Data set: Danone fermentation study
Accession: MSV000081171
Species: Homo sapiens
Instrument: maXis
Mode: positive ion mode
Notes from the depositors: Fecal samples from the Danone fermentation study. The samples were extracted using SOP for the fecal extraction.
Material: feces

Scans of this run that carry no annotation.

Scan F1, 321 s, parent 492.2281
```
105.034 / 7
149.059 / 20
160.990 / 4
179.001 / 4
197.011 / 6
215.023 / 5
267.054 / 2
285.064 / 3
334.097 / 100
335.101 / 10
336.096 / 2
371.081 / 3
389.088 / 2
475.106 / 8
476.114 / 2
```

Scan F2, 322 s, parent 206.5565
```
77.037 / 8
95.050 / 7
100.990 / 6
105.035 / 100
106.035 / 8
107.060 / 7
118.924 / 4
124.088 / 4
145.970 / 7
150.989 / 6
162.984 / 8
165.112 / 21
166.094 / 6
178.999 / 14
186.045 / 6
195.052 / 13
196.121 / 7
197.012 / 22
199.014 / 5
200.933 / 4
204.038 / 8
204.056 / 20
```

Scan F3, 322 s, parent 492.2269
```
105.033 / 10
149.059 / 23
150.062 / 3
160.991 / 5
179.003 / 5
197.012 / 8
215.023 / 7
285.064 / 3
334.096 / 100
335.100 / 13
336.095 / 3
371.080 / 5
389.090 / 4
475.107 / 7
476.110 / 2
```

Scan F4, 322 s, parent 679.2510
```
163.065 / 2
263.237 / 2
337.104 / 59
338.112 / 8
355.284 / 6
363.114 / 3
365.136 / 100
366.141 / 26
367.142 / 2
367.173 / 2
677.434 / 7
```

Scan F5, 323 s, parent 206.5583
```
77.035 / 5
95.050 / 4
97.099 / 4
104.999 / 4
105.034 / 100
106.037 / 12
113.063 / 5
119.000 / 4
127.074 / 4
148.087 / 5
165.115 / 19
166.107 / 5
177.862 / 6
179.002 / 7
180.004 / 4
186.099 / 4
195.049 / 29
196.049 / 4
197.011 / 14
198.018 / 7
199.877 / 5
204.053 / 11
```

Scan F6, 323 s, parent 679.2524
```
149.061 / 5
239.151 / 3
253.143 / 2
263.235 / 4
265.140 / 2
334.097 / 3
337.103 / 60
338.108 / 18
355.280 / 3
363.121 / 3
363.229 / 2
365.062 / 2
365.136 / 100
365.221 / 4
366.138 / 27
367.141 / 7
660.399 / 3
677.389 / 2
677.446 / 7
```

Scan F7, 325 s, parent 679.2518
```
337.045 / 2
337.106 / 48
338.107 / 10
363.119 / 4
365.071 / 3
365.134 / 100
365.220 / 2
366.141 / 21
367.148 / 3
367.244 / 3
661.367 / 2
677.391 / 3
677.435 / 5
```

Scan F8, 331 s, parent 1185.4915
```
160.087 / 3
180.092 / 3
203.107 / 3
219.116 / 3
284.830 / 3
387.211 / 3
503.291 / 7
504.273 / 4
558.245 / 3
645.313 / 6
778.819 / 4
885.403 / 3
945.417 / 3
946.421 / 6
1005.434 / 8
1006.446 / 4
1065.447 / 14
1066.450 / 6
1125.473 / 17
1126.462 / 19
1127.477 / 6
1185.495 / 100
```

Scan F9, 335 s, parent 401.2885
```
85.103 / 1
105.036 / 2
111.123 / 1
136.934 / 1
139.112 / 2
147.050 / 2
147.078 / 1
148.127 / 1
151.115 / 1
151.160 / 1
161.094 / 1
169.012 / 1
178.999 / 2
204.970 / 1
262.154 / 1
345.150 / 3
365.322 / 1
399.074 / 2
399.199 / 2
399.243 / 2
399.290 / 3
401.287 / 100
```

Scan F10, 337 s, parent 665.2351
```
337.104 / 77
338.107 / 20
339.111 / 3
351.120 / 100
352.123 / 20
353.131 / 3
```

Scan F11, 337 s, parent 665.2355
```
177.111 / 2
337.104 / 77
338.108 / 14
351.120 / 100
352.123 / 21
353.126 / 3
```

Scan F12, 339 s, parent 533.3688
```
149.059 / 15
171.096 / 4
175.117 / 3
177.111 / 3
183.109 / 3
210.119 / 3
267.100 / 3
274.160 / 4
278.910 / 3
386.192 / 3
400.213 / 3
401.172 / 3
415.246 / 3
416.300 / 3
485.135 / 3
530.187 / 3
530.268 / 3
531.220 / 3
531.265 / 6
531.316 / 4
531.370 / 31
533.367 / 100
```

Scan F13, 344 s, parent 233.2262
```
81.070 / 10
93.068 / 14
95.087 / 21
97.992 / 12
107.081 / 20
109.099 / 11
114.031 / 13
121.099 / 14
124.988 / 13
129.058 / 14
135.113 / 13
137.132 / 10
149.130 / 11
151.072 / 19
151.143 / 16
160.991 / 12
177.024 / 14
177.164 / 14
181.054 / 10
216.163 / 17
227.059 / 13
233.224 / 100
```

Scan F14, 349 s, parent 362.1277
```
105.033 / 29
163.075 / 100
164.078 / 14
197.012 / 2
215.021 / 3
362.127 / 21
```

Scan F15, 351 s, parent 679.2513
```
335.218 / 2
337.104 / 100
338.109 / 19
365.136 / 58
366.138 / 10
676.398 / 3
```

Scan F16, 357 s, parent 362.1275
```
105.033 / 24
163.075 / 100
164.079 / 14
215.022 / 2
301.110 / 4
362.128 / 15
```

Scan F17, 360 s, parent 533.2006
```
105.033 / 11
149.059 / 3
160.990 / 2
163.075 / 23
164.079 / 2
179.002 / 3
197.013 / 6
215.022 / 4
301.111 / 5
362.128 / 100
363.131 / 12
364.122 / 3
381.099 / 3
399.111 / 10
503.138 / 16
504.143 / 6
521.146 / 4
```

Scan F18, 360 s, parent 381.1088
```
81.068 / 6
105.033 / 8
131.085 / 6
143.088 / 10
151.110 / 8
213.070 / 6
217.196 / 6
218.925 / 9
229.989 / 13
236.207 / 10
237.175 / 7
245.079 / 6
264.266 / 10
301.220 / 7
310.069 / 11
322.224 / 6
361.273 / 10
362.239 / 6
363.286 / 6
378.699 / 8
379.315 / 9
381.111 / 100
```

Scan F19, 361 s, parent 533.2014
```
105.033 / 10
163.075 / 18
164.079 / 3
179.001 / 4
197.012 / 5
215.022 / 4
301.109 / 5
362.128 / 100
363.131 / 12
364.128 / 3
399.111 / 10
503.138 / 18
504.144 / 5
521.151 / 4
```

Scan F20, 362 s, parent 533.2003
```
105.033 / 9
163.075 / 14
164.078 / 2
179.002 / 3
197.013 / 3
215.023 / 3
301.110 / 4
319.048 / 2
362.128 / 100
363.132 / 10
364.127 / 2
399.111 / 6
503.138 / 11
504.140 / 4
521.148 / 6
```

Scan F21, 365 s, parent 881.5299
```
87.042 / 2
89.060 / 4
117.092 / 2
121.062 / 2
133.087 / 4
147.081 / 2
166.088 / 2
177.112 / 3
221.140 / 2
243.153 / 2
247.208 / 2
291.229 / 2
331.175 / 2
363.177 / 2
375.200 / 2
529.300 / 2
838.476 / 3
871.030 / 2
878.530 / 2
879.051 / 40
879.556 / 29
881.528 / 100
```

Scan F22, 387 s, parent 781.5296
```
89.055 / 1
90.063 / 1
133.086 / 1
210.122 / 1
283.261 / 1
319.218 / 1
337.103 / 1
385.182 / 1
443.216 / 1
455.219 / 1
466.334 / 1
480.267 / 1
683.453 / 1
685.507 / 1
777.473 / 1
777.577 / 3
778.479 / 1
778.585 / 1
778.948 / 1
779.385 / 1
779.436 / 1
781.530 / 100
```

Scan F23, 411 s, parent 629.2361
```
89.059 / 2
135.115 / 3
149.060 / 2
163.074 / 2
261.110 / 16
262.108 / 2
273.224 / 1
276.128 / 1
312.257 / 1
325.198 / 11
337.104 / 5
338.092 / 3
409.126 / 11
410.129 / 3
428.357 / 3
445.366 / 1
446.373 / 1
457.348 / 1
507.137 / 2
507.195 / 5
611.471 / 4
629.236 / 100
```

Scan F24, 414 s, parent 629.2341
```
89.060 / 2
105.033 / 2
153.118 / 2
163.078 / 4
261.108 / 16
325.201 / 15
326.201 / 2
337.104 / 5
338.113 / 2
409.123 / 12
410.124 / 2
469.316 / 2
507.199 / 6
508.203 / 3
611.462 / 6
625.307 / 2
625.997 / 2
626.334 / 3
626.438 / 2
627.361 / 2
627.400 / 4
629.235 / 100
```

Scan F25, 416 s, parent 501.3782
```
83.086 / 1
89.055 / 1
114.138 / 1
149.018 / 1
173.113 / 1
186.065 / 1
203.122 / 1
233.124 / 1
243.111 / 1
265.180 / 1
305.156 / 1
363.224 / 1
422.156 / 1
438.215 / 1
498.281 / 1
498.389 / 1
498.441 / 1
498.563 / 1
499.286 / 2
499.315 / 2
499.377 / 15
501.376 / 100
```

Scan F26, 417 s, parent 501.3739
```
123.067 / 2
133.088 / 1
137.107 / 1
150.098 / 1
177.106 / 1
181.093 / 1
191.182 / 1
207.145 / 1
213.172 / 1
231.170 / 1
235.030 / 1
299.245 / 1
333.192 / 1
395.238 / 1
431.288 / 1
438.242 / 1
498.282 / 1
498.328 / 2
498.358 / 1
499.299 / 2
499.374 / 11
501.377 / 100
```

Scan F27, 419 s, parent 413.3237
```
95.083 / 3
97.103 / 1
117.071 / 1
119.084 / 1
148.064 / 2
149.059 / 5
157.102 / 2
163.076 / 1
166.095 / 2
190.130 / 1
191.178 / 2
204.149 / 1
204.814 / 2
212.150 / 3
253.198 / 2
376.860 / 2
395.317 / 1
411.229 / 1
411.286 / 3
411.311 / 2
411.368 / 11
413.324 / 100
```

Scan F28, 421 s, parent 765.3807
```
89.058 / 6
159.923 / 4
215.116 / 7
313.193 / 5
337.103 / 50
338.104 / 11
366.148 / 4
395.200 / 11
449.295 / 5
451.169 / 5
451.265 / 100
452.276 / 22
453.268 / 7
566.487 / 5
620.550 / 5
695.468 / 6
749.489 / 5
761.421 / 9
761.493 / 7
762.482 / 18
763.467 / 20
763.522 / 5
```

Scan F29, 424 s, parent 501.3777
```
84.090 / 1
85.102 / 1
87.044 / 1
133.102 / 1
135.122 / 1
142.087 / 3
142.949 / 1
144.074 / 1
154.083 / 3
197.230 / 1
373.989 / 1
394.792 / 1
447.362 / 1
464.369 / 1
482.384 / 2
483.383 / 2
484.394 / 1
493.339 / 1
499.161 / 1
499.319 / 2
499.374 / 23
501.377 / 100
```

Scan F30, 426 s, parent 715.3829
```
337.105 / 100
338.107 / 15
339.108 / 4
401.267 / 13
615.425 / 6
```

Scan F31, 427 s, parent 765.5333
```
151.084 / 1
177.111 / 2
189.095 / 1
212.138 / 1
265.171 / 1
277.066 / 1
285.283 / 1
337.102 / 2
365.134 / 1
447.241 / 1
449.308 / 5
450.325 / 2
455.312 / 2
523.367 / 1
587.340 / 1
690.446 / 1
761.601 / 3
762.497 / 3
762.561 / 3
763.397 / 3
763.492 / 2
765.535 / 100
```

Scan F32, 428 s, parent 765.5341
```
89.059 / 4
123.078 / 2
133.084 / 2
173.140 / 1
337.103 / 3
412.368 / 2
449.301 / 7
450.316 / 3
451.263 / 2
452.265 / 1
470.229 / 1
573.404 / 1
574.395 / 1
745.575 / 2
761.507 / 2
761.572 / 3
762.469 / 2
762.526 / 2
762.588 / 2
763.462 / 4
763.515 / 4
765.532 / 100
```

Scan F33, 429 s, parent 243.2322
```
84.081 / 12
85.065 / 8
85.103 / 8
89.056 / 20
97.063 / 8
97.102 / 18
107.087 / 21
109.102 / 9
111.080 / 11
119.017 / 6
129.128 / 11
133.106 / 10
139.105 / 7
143.103 / 9
169.119 / 6
185.058 / 10
187.166 / 6
208.170 / 8
243.229 / 100
```

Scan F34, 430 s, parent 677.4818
```
87.043 / 1
89.058 / 1
133.090 / 1
137.098 / 1
177.108 / 1
201.088 / 1
211.094 / 1
337.105 / 14
338.116 / 2
365.098 / 2
365.136 / 30
366.135 / 6
411.367 / 1
461.296 / 1
625.929 / 1
641.441 / 1
659.476 / 1
674.397 / 1
674.444 / 1
674.537 / 1
675.425 / 3
677.483 / 100
```

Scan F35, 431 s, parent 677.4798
```
133.082 / 1
151.116 / 1
165.090 / 1
165.130 / 1
177.108 / 1
193.125 / 2
253.146 / 1
280.240 / 1
337.106 / 19
338.113 / 6
365.135 / 36
366.140 / 9
369.220 / 1
478.283 / 1
505.350 / 1
575.633 / 1
646.442 / 1
674.455 / 1
674.526 / 1
675.440 / 4
675.547 / 1
677.480 / 100
```

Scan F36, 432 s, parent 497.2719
```
81.074 / 1
121.100 / 1
125.098 / 1
131.125 / 1
155.010 / 1
269.135 / 1
283.180 / 2
322.346 / 2
336.125 / 1
337.047 / 1
365.192 / 1
384.136 / 1
385.145 / 6
441.208 / 12
442.210 / 2
494.358 / 4
494.566 / 5
494.757 / 1
495.258 / 17
495.338 / 6
495.565 / 2
497.272 / 100
```

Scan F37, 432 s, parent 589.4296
```
304.148 / 1
317.174 / 2
393.355 / 2
411.177 / 1
411.263 / 1
411.317 / 3
411.362 / 53
412.364 / 11
413.371 / 1
429.373 / 5
569.444 / 1
586.480 / 1
587.371 / 2
589.429 / 100
```

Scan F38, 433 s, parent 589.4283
```
85.104 / 1
145.104 / 1
161.861 / 1
163.148 / 1
195.132 / 1
253.203 / 1
266.187 / 1
307.260 / 1
393.344 / 1
411.131 / 1
411.362 / 34
412.367 / 11
429.378 / 2
432.289 / 1
566.003 / 1
583.891 / 1
586.358 / 1
586.465 / 1
587.293 / 2
587.395 / 2
587.859 / 1
589.429 / 100
```

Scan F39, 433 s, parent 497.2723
```
125.094 / 4
133.085 / 4
142.950 / 3
239.182 / 3
283.175 / 3
309.132 / 6
365.196 / 15
366.193 / 6
385.143 / 5
393.189 / 10
426.690 / 3
441.215 / 18
442.213 / 3
465.340 / 4
479.385 / 7
494.290 / 4
494.363 / 4
494.564 / 12
495.254 / 63
495.344 / 18
495.561 / 5
497.274 / 100
```

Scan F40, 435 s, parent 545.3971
```
109.101 / 3
133.092 / 2
149.130 / 2
153.090 / 3
153.136 / 2
155.108 / 2
172.119 / 2
232.111 / 2
249.125 / 2
306.759 / 2
322.221 / 2
337.102 / 2
338.109 / 2
455.309 / 2
469.254 / 2
489.321 / 2
528.395 / 2
535.033 / 2
542.330 / 3
542.361 / 2
543.321 / 4
545.400 / 100
```

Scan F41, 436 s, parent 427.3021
```
81.071 / 8
128.062 / 4
155.082 / 4
159.119 / 6
206.103 / 4
265.191 / 4
270.195 / 4
271.232 / 4
304.691 / 5
364.292 / 4
391.324 / 5
393.345 / 4
407.174 / 5
409.354 / 9
411.357 / 9
424.280 / 5
425.140 / 4
425.221 / 4
425.288 / 12
425.340 / 11
425.376 / 4
427.303 / 100
```

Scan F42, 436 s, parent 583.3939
```
81.032 / 7
117.094 / 8
157.125 / 5
175.133 / 7
177.101 / 6
181.189 / 5
215.141 / 6
216.147 / 6
244.173 / 12
267.151 / 6
283.257 / 5
331.214 / 6
371.222 / 6
383.309 / 5
408.303 / 5
538.287 / 5
567.449 / 7
572.896 / 5
580.452 / 6
581.382 / 6
581.423 / 8
583.394 / 100
```

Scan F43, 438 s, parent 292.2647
```
90.976 / 5
91.049 / 6
119.085 / 5
135.107 / 10
150.087 / 9
168.007 / 5
174.989 / 5
177.065 / 5
180.104 / 6
207.137 / 6
207.173 / 9
208.958 / 7
218.128 / 9
239.023 / 7
259.145 / 14
270.092 / 5
276.170 / 5
292.263 / 100
```

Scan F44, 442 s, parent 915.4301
```
179.068 / 4
259.036 / 4
315.097 / 9
499.240 / 3
527.234 / 4
545.246 / 3
601.250 / 5
601.313 / 100
602.315 / 33
603.316 / 8
677.976 / 2
789.994 / 2
911.633 / 8
912.630 / 5
913.626 / 2
```

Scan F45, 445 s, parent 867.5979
```
109.095 / 6
160.864 / 6
169.037 / 5
227.128 / 4
262.998 / 4
303.206 / 4
320.235 / 4
328.231 / 4
394.211 / 4
495.579 / 5
529.327 / 5
567.236 / 4
817.565 / 9
852.582 / 6
863.531 / 33
863.591 / 11
863.650 / 6
864.536 / 19
864.656 / 8
865.529 / 9
865.617 / 4
867.599 / 100
```

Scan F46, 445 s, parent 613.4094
```
97.104 / 5
107.085 / 5
119.087 / 5
129.072 / 5
149.130 / 4
176.137 / 4
183.104 / 5
186.123 / 9
215.137 / 6
260.956 / 6
269.138 / 5
317.177 / 7
355.301 / 5
389.249 / 6
558.644 / 6
561.240 / 4
601.419 / 8
601.888 / 4
610.951 / 4
611.333 / 5
611.431 / 8
613.412 / 100
```

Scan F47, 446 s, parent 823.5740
```
184.077 / 3
287.140 / 2
304.128 / 2
315.199 / 2
414.300 / 2
484.388 / 2
506.435 / 2
657.825 / 2
801.480 / 2
818.013 / 4
819.505 / 10
819.626 / 6
820.411 / 2
820.517 / 6
820.606 / 3
820.638 / 4
820.675 / 3
821.510 / 5
821.548 / 7
821.646 / 3
821.985 / 2
823.576 / 100
```

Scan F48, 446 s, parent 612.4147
```
117.090 / 8
118.091 / 4
155.076 / 4
159.119 / 4
161.139 / 4
179.068 / 4
180.988 / 6
215.146 / 11
244.169 / 6
269.139 / 7
309.168 / 4
317.171 / 4
365.112 / 4
429.278 / 4
561.239 / 5
595.322 / 4
595.364 / 4
609.426 / 8
609.943 / 6
610.396 / 5
610.437 / 6
612.412 / 100
```

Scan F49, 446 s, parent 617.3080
```
179.069 / 5
259.039 / 5
269.134 / 8
275.024 / 3
315.096 / 8
317.171 / 5
331.089 / 3
389.169 / 4
401.282 / 4
421.372 / 3
481.258 / 3
487.172 / 3
515.238 / 3
543.236 / 3
561.243 / 4
562.262 / 2
599.429 / 3
613.410 / 4
613.928 / 3
614.427 / 10
615.402 / 6
617.307 / 100
```

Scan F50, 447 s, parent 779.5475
```
123.115 / 2
148.121 / 2
213.126 / 2
223.094 / 2
263.164 / 2
263.223 / 2
273.196 / 2
337.106 / 4
365.127 / 2
467.256 / 3
483.237 / 2
581.349 / 2
667.433 / 2
758.529 / 2
775.471 / 4
775.590 / 2
776.472 / 6
776.576 / 3
777.413 / 2
777.492 / 7
777.614 / 3
779.547 / 100
```

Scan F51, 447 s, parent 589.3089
```
99.081 / 11
108.083 / 18
117.091 / 28
142.943 / 11
143.035 / 16
145.097 / 15
166.128 / 29
175.130 / 42
204.155 / 22
227.091 / 10
233.085 / 16
233.177 / 28
279.232 / 11
291.237 / 13
379.201 / 11
397.219 / 15
411.363 / 17
475.943 / 10
586.359 / 20
586.442 / 10
587.395 / 45
589.313 / 100
```

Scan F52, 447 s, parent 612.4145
```
117.089 / 10
152.993 / 5
159.114 / 4
167.066 / 4
180.989 / 3
186.122 / 9
191.153 / 3
233.176 / 6
273.189 / 5
317.169 / 8
319.229 / 4
393.345 / 4
559.414 / 4
595.331 / 4
601.428 / 4
609.335 / 6
609.409 / 10
609.881 / 4
609.959 / 5
610.330 / 5
610.393 / 5
612.415 / 100
```

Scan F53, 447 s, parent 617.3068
```
167.080 / 4
168.997 / 4
169.095 / 5
179.067 / 9
259.035 / 16
269.134 / 11
315.097 / 18
317.173 / 14
331.091 / 5
389.169 / 9
401.279 / 4
429.362 / 4
481.252 / 8
561.240 / 5
562.237 / 4
578.053 / 3
612.063 / 4
613.921 / 9
614.363 / 4
614.423 / 7
615.437 / 16
617.307 / 100
```

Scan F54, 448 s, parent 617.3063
```
167.068 / 7
177.026 / 4
179.067 / 9
195.062 / 6
199.137 / 4
202.975 / 5
269.143 / 7
275.032 / 5
315.098 / 14
317.174 / 7
331.094 / 5
389.169 / 19
401.289 / 6
487.163 / 5
543.234 / 5
561.238 / 5
599.423 / 7
613.911 / 4
614.417 / 8
615.379 / 6
615.420 / 18
617.305 / 100
```

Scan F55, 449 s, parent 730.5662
```
89.060 / 32
161.117 / 16
183.139 / 13
195.100 / 12
227.125 / 19
234.188 / 12
243.213 / 21
260.243 / 20
272.258 / 20
365.132 / 15
413.236 / 13
437.194 / 14
525.383 / 20
713.546 / 24
726.847 / 13
726.926 / 12
727.101 / 13
727.358 / 13
727.492 / 12
728.450 / 13
728.549 / 15
730.561 / 100
```

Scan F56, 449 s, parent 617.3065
```
179.063 / 5
194.079 / 4
207.074 / 5
209.120 / 6
259.035 / 6
269.138 / 15
275.032 / 7
287.106 / 6
315.091 / 11
317.175 / 6
331.093 / 11
381.132 / 5
401.284 / 5
561.244 / 6
599.424 / 5
613.416 / 9
613.928 / 5
614.427 / 5
615.394 / 10
615.437 / 22
615.494 / 7
617.303 / 100
```

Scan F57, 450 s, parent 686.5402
```
85.102 / 17
89.064 / 17
117.088 / 18
133.086 / 16
171.101 / 16
172.109 / 15
191.107 / 19
207.095 / 14
227.070 / 17
227.124 / 18
229.153 / 15
245.137 / 14
337.107 / 24
365.136 / 25
369.232 / 17
669.513 / 29
670.503 / 28
683.467 / 18
683.521 / 21
683.930 / 15
684.467 / 20
686.541 / 100
```

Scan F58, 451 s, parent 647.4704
```
118.084 / 2
145.091 / 1
161.134 / 2
207.094 / 2
231.138 / 2
281.092 / 2
307.178 / 2
318.133 / 1
331.214 / 1
335.182 / 2
337.069 / 2
337.106 / 40
338.107 / 4
351.209 / 1
575.296 / 1
641.411 / 3
641.928 / 2
644.378 / 2
644.467 / 5
644.536 / 1
645.432 / 7
647.470 / 100
```

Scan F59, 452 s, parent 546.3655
```
101.072 / 8
169.047 / 16
177.054 / 45
179.072 / 15
180.078 / 11
205.055 / 9
207.065 / 22
223.061 / 78
241.071 / 18
251.055 / 100
269.064 / 19
307.120 / 13
325.129 / 77
326.133 / 9
381.191 / 79
382.196 / 17
449.253 / 12
455.265 / 56
477.252 / 14
495.251 / 9
543.391 / 34
544.389 / 21
```

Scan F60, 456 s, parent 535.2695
```
142.026 / 3
282.281 / 3
314.243 / 3
393.205 / 5
405.208 / 7
419.217 / 5
420.222 / 4
433.205 / 3
434.201 / 3
434.242 / 4
435.251 / 8
436.256 / 3
447.220 / 6
448.219 / 3
448.260 / 4
493.331 / 5
507.275 / 9
508.268 / 3
521.256 / 3
532.390 / 3
533.359 / 15
535.271 / 100
```
